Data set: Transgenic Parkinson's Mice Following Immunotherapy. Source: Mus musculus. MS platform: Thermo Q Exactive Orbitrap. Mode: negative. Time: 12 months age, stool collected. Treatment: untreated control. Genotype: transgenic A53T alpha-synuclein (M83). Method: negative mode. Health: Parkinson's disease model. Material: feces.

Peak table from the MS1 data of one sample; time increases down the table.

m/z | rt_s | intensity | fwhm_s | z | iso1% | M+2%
1214.763 | 258 | 1.9e4 | 110 | - | - | -
521.033 | 258 | 1.4e4 | 4 | - | - | -
212.900 | 259 | 2.3e4 | 18 | - | - | -
697.205 | 259 | 2.5e4 | 19 | - | - | -
212.882 | 260 | 1.6e4 | 9 | - | - | -
592.821 | 260 | 1.3e4 | 3 | - | - | -
249.006 | 260 | 2.0e4 | 6 | - | - | -
736.828 | 260 | 1.3e4 | 13 | - | - | -
385.005 | 261 | 2.3e4 | 14 | - | - | -
248.931 | 262 | 1.6e4 | 12 | - | - | -
248.908 | 262 | 1.5e4 | 9 | - | - | -
844.802 | 263 | 4.4e4 | 254 | - | - | -
248.917 | 263 | 3.8e4 | 7 | - | - | -
937.796 | 264 | 4.2e4 | 240 | - | - | -
248.920 | 265 | 5.5e4 | 5 | - | - | -
384.859 | 265 | 3.9e4 | 5 | - | - | -
248.992 | 265 | 2.5e4 | 2 | - | - | -
805.789 | 265 | 1.4e4 | 15 | - | - | -
1054.780 | 266 | 1.2e4 | 11 | - | - | -
394.332 | 267 | 2.5e4 | 9 | - | - | -
514.861 | 267 | 1.2e4 | 5 | - | - | -
980.776 | 267 | 3.6e4 | 221 | - | - | -
1060.797 | 268 | 2.4e4 | 161 | - | - | -
1496.671 | 268 | 1.3e4 | 68 | - | - | -
248.916 | 269 | 3.4e4 | 17 | - | - | -
947.784 | 269 | 1.3e4 | 46 | - | - | -
589.826 | 270 | 1.7e4 | 85 | - | - | -
520.877 | 270 | 2.4e4 | 5 | - | - | -
1073.770 | 270 | 2.0e4 | 206 | - | - | -
1126.781 | 270 | 1.9e4 | 102 | - | - | -
711.838 | 270 | 1.2e4 | 11 | - | - | -
1007.795 | 271 | 1.2e4 | 3 | - | - | -
212.882 | 271 | 1.6e4 | 7 | - | - | -
281.248 | 271 | 1.4e4 | 12 | - | - | -
378.893 | 272 | 1.4e4 | 9 | - | - | -
248.927 | 272 | 3.1e4 | 18 | - | - | -
212.902 | 272 | 1.4e4 | 3 | - | - | -
650.914 | 272 | 1.3e4 | 18 | - | - | -
248.924 | 273 | 2.5e4 | 5 | - | - | -
384.866 | 273 | 1.7e4 | 5 | - | - | -
242.176 | 273 | 1.3e4 | 42 | - | - | -
806.838 | 274 | 2.5e4 | 116 | - | - | -
384.887 | 274 | 1.3e4 | 4 | - | - | -
1092.741 | 274 | 1.2e4 | 4 | - | - | -
248.993 | 274 | 2.0e4 | 2 | - | - | -
212.900 | 274 | 1.8e4 | 140 | - | - | -
384.894 | 274 | 1.8e4 | 58 | - | - | -
654.861 | 274 | 6.4e4 | 322 | - | - | -
1231.740 | 274 | 1.3e4 | 24 | - | - | -
1196.772 | 275 | 1.3e4 | 92 | - | - | -
514.861 | 275 | 1.3e4 | 4 | - | - | -
384.857 | 276 | 2.8e4 | 6 | - | - | -
601.279 | 276 | 1.6e4 | 7 | - | - | -
467.299 | 276 | 1.4e4 | 9 | - | - | -
384.872 | 276 | 1.4e4 | 4 | - | - | -
520.877 | 277 | 3.1e4 | 4 | - | - | -
212.902 | 277 | 1.6e4 | 16 | - | - | -
384.850 | 278 | 2.3e4 | 11 | - | - | -
328.875 | 278 | 1.3e4 | 65 | - | - | -
1078.790 | 278 | 2.5e4 | 142 | - | - | -
317.875 | 279 | 1.5e4 | 112 | - | - | -
1236.754 | 279 | 1.2e4 | 17 | - | - | -
476.942 | 280 | 1.6e4 | 160 | - | - | -
327.921 | 280 | 1.4e4 | 3 | - | - | -
384.852 | 281 | 2.4e4 | 2 | - | - | -
670.861 | 281 | 1.6e4 | 151 | - | - | -
248.918 | 281 | 3.6e4 | 2 | - | - | -
1042.815 | 282 | 1.8e4 | 102 | - | - | -
660.825 | 282 | 1.3e4 | 71 | - | - | -
248.998 | 282 | 3.9e4 | 3 | - | - | -
1366.713 | 282 | 2.9e4 | 199 | - | - | -
385.012 | 282 | 2.6e4 | 9 | - | - | -
1074.767 | 283 | 3.5e4 | 225 | - | - | -
384.864 | 283 | 2.2e4 | 7 | - | - | -
249.005 | 284 | 3.0e4 | 7 | - | - | -
385.021 | 284 | 2.3e4 | 5 | - | - | -
395.894 | 284 | 1.6e4 | 89 | - | - | -
982.776 | 284 | 1.6e4 | 118 | - | - | -
248.935 | 284 | 1.9e4 | 14 | - | - | -
521.039 | 284 | 1.5e4 | 3 | - | - | -
385.007 | 285 | 2.3e4 | 2 | - | - | -
384.872 | 285 | 1.4e4 | 5 | - | - | -
1236.754 | 285 | 1.4e4 | 97 | - | - | -
384.991 | 285 | 1.3e4 | 10 | - | - | -
384.857 | 285 | 2.9e4 | 4 | - | - | -
1231.741 | 286 | 1.3e4 | 12 | - | - | -
906.841 | 286 | 3.2e4 | 283 | - | - | -
249.002 | 287 | 3.9e4 | 13 | - | - | -
1210.744 | 287 | 2.1e4 | 124 | - | - | -
248.917 | 287 | 3.5e4 | 2 | - | - | -
520.783 | 287 | 1.4e4 | 4 | - | - | -
823.818 | 288 | 1.3e4 | 14 | - | - | -
724.799 | 289 | 2.5e4 | 82 | 1 | 28 | -
248.935 | 290 | 1.9e4 | 5 | - | - | -
248.993 | 290 | 1.9e4 | 3 | - | - | -
248.985 | 290 | 1.8e4 | 46 | - | - | -
385.006 | 291 | 2.8e4 | 3 | - | - | -
650.811 | 291 | 1.6e4 | 5 | - | - | -
384.873 | 291 | 1.5e4 | 3 | - | - | -
248.919 | 291 | 4.8e4 | 5 | - | - | -
384.859 | 291 | 2.8e4 | 5 | - | - | -
226.943 | 291 | 1.3e4 | 10 | - | - | -
776.887 | 291 | 1.3e4 | 17 | - | - | -
726.801 | 291 | 2.0e4 | 45 | - | - | -
248.909 | 291 | 1.6e4 | 10 | - | - | -
856.436 | 292 | 1.9e4 | 7 | - | - | -
1502.690 | 292 | 1.8e4 | 87 | - | - | -
384.865 | 293 | 2.0e4 | 6 | - | - | -
248.990 | 293 | 2.9e4 | 6 | - | - | -
248.924 | 293 | 2.6e4 | 8 | - | - | -
384.998 | 293 | 2.0e4 | 7 | - | - | -
392.895 | 293 | 1.6e4 | 63 | - | - | -
248.997 | 295 | 3.4e4 | 5 | - | - | -
938.793 | 295 | 5.1e4 | 273 | - | - | -
248.914 | 295 | 1.7e4 | 7 | - | - | -
656.776 | 296 | 1.4e4 | 42 | - | - | -
1116.752 | 297 | 2.9e4 | 158 | - | - | -
1231.741 | 297 | 1.3e4 | 4 | - | - | -
212.882 | 298 | 1.7e4 | 27 | - | - | -
327.921 | 298 | 1.5e4 | 2 | - | - | -
378.893 | 298 | 1.3e4 | 9 | - | - | -
385.012 | 299 | 2.6e4 | 4 | - | - | -
492.345 | 299 | 2.4e4 | 7 | - | - | -
514.861 | 299 | 1.2e4 | 5 | - | - | -
520.877 | 300 | 3.0e4 | 27 | - | - | -
212.902 | 300 | 1.3e4 | 7 | - | - | -
1216.760 | 300 | 1.4e4 | 40 | - | - | -
248.931 | 301 | 1.8e4 | 13 | - | - | -
1017.895 | 301 | 1.4e4 | 20 | - | - | -
384.999 | 302 | 1.6e4 | 7 | - | - | -
248.993 | 302 | 2.1e4 | 8 | - | - | -
384.851 | 302 | 1.3e4 | 4 | - | - | -
860.777 | 302 | 1.3e4 | 21 | - | - | -
926.808 | 303 | 1.7e4 | 188 | - | - | -
587.827 | 304 | 3.7e4 | 178 | - | - | -
723.802 | 304 | 2.3e4 | 104 | - | - | -
522.371 | 304 | 1.8e4 | 10 | - | - | -
656.776 | 304 | 1.3e4 | 3 | - | - | -
803.824 | 304 | 1.8e4 | 133 | - | - | -
382.333 | 304 | 1.7e4 | 6 | - | - | -
248.922 | 305 | 3.5e4 | 9 | - | - | -
248.998 | 305 | 2.6e4 | 4 | - | - | -
384.856 | 305 | 2.4e4 | 6 | - | - | -
385.006 | 305 | 2.1e4 | 4 | - | - | -
840.442 | 306 | 2.4e4 | 6 | 1 | 52 | -
248.990 | 306 | 2.2e4 | 4 | - | - | -
248.909 | 306 | 1.7e4 | 9 | - | - | -
1246.711 | 306 | 1.4e4 | 27 | - | - | -
736.828 | 306 | 1.5e4 | 101 | - | - | -
551.360 | 307 | 2.2e4 | 5 | - | - | -
871.821 | 307 | 1.5e4 | 5 | - | - | -
494.361 | 307 | 1.4e4 | 5 | - | - | -
384.879 | 308 | 1.3e4 | 11 | - | - | -
249.013 | 308 | 1.6e4 | 6 | - | - | -
384.983 | 310 | 1.3e4 | 15 | - | - | -
248.923 | 311 | 4.0e4 | 3 | - | - | -
384.865 | 311 | 2.9e4 | 5 | - | - | -
249.002 | 312 | 3.1e4 | 6 | - | - | -
385.000 | 312 | 1.6e4 | 3 | - | - | -
708.827 | 314 | 3.8e4 | 285 | - | - | -
384.887 | 314 | 1.3e4 | 5 | - | - | -
650.811 | 315 | 1.6e4 | 7 | - | - | -
327.921 | 316 | 1.6e4 | 2 | - | - | -
871.820 | 316 | 1.3e4 | 4 | - | - | -
527.871 | 316 | 1.3e4 | 5 | - | - | -
430.333 | 317 | 6.1e4 | 5 | 1 | 30 | -
248.989 | 317 | 1.3e4 | 10 | - | - | -
248.992 | 317 | 2.6e4 | 3 | - | - | -
384.997 | 317 | 1.8e4 | 3 | - | - | -
248.986 | 317 | 1.4e4 | 7 | - | - | -
385.006 | 318 | 2.3e4 | 7 | - | - | -
521.021 | 318 | 1.5e4 | 5 | - | - | -
462.875 | 318 | 1.4e4 | 29 | - | - | -
226.943 | 318 | 1.3e4 | 3 | - | - | -
292.164 | 318 | 2.0e4 | 280 | - | - | -
1467.721 | 319 | 1.3e4 | 24 | - | - | -
249.009 | 320 | 1.7e4 | 3 | - | - | -
377.273 | 320 | 1.3e4 | 59 | - | - | -
248.931 | 320 | 1.6e4 | 2 | - | - | -
1195.771 | 321 | 4.1e4 | 218 | - | - | -
1252.728 | 321 | 1.8e4 | 128 | - | - | -
248.998 | 322 | 4.8e4 | 6 | - | - | -
385.012 | 322 | 3.5e4 | 5 | - | - | -
384.852 | 322 | 3.1e4 | 3 | - | - | -
227.015 | 322 | 1.4e4 | 3 | - | - | -
248.920 | 322 | 4.5e4 | 8 | - | - | -
384.859 | 322 | 3.0e4 | 5 | - | - | -
385.019 | 322 | 2.5e4 | 5 | - | - | -
792.800 | 323 | 1.6e4 | 5 | - | - | -
249.004 | 323 | 3.4e4 | 5 | - | - | -
248.928 | 324 | 3.5e4 | 6 | - | - | -
384.872 | 324 | 2.6e4 | 6 | - | - | -
248.990 | 324 | 1.7e4 | 6 | - | - | -
521.021 | 324 | 1.7e4 | 3 | - | - | -
248.981 | 325 | 2.7e4 | 3 | - | - | -
520.974 | 325 | 1.5e4 | 3 | - | - | -
248.985 | 326 | 1.4e4 | 11 | - | - | -
248.973 | 326 | 6.4e4 | 8 | - | - | -
502.965 | 326 | 2.1e4 | 66 | - | - | -
384.863 | 328 | 2.0e4 | 5 | - | - | -
